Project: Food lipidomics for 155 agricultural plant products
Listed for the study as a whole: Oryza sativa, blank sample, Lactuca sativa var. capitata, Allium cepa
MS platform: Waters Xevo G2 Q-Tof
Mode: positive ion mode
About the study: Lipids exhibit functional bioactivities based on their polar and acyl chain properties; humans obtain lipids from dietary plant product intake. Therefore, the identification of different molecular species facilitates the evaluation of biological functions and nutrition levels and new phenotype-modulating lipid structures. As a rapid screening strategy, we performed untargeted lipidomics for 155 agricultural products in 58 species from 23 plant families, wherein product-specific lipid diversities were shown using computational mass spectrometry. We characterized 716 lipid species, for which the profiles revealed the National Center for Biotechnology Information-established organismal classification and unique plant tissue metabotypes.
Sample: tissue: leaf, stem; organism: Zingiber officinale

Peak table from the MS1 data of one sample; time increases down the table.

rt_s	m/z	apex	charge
410	858.703	1.2e3	-
410	750.638	6.3e2	-
410	681.636	5.1e2	-
410	816.751	4.8e2	-
410	219.179	3.5e2	-
410	190.959	7.1e2	-
410	857.542	4.4e2	-
410	859.684	4.2e2	-
410	338.340	4.1e2	-
411	1057.784	1.6e3	-
411	690.520	1.4e3	-
411	594.629	9.8e2	-
411	805.537	9.6e2	-
411	437.481	7.8e2	-
411	575.501	6.1e2	-
411	698.654	5.8e2	-
411	718.704	5.1e2	-
411	857.519	3.5e2	-
411	1049.842	3.4e2	-
411	1075.830	3.1e2	-
411	750.624	6.1e2	-
411	711.706	4.8e2	-
411	536.425	4.5e2	-
411	884.782	4.1e2	-
411	766.656	4.0e2	1
411	884.714	8.5e2	-
411	691.510	7.8e2	1
411	845.693	6.3e2	-
411	710.700	5.7e2	-
411	427.379	4.6e2	-
411	885.730	3.9e2	-
411	697.476	3.9e2	-
411	1080.861	8.8e2	1
411	856.662	5.8e2	-
411	301.215	5.1e2	-
411	885.777	4.9e2	-
411	129.106	4.8e2	-
411	1077.873	4.8e2	-
411	715.517	4.8e2	-
411	859.701	4.3e2	-
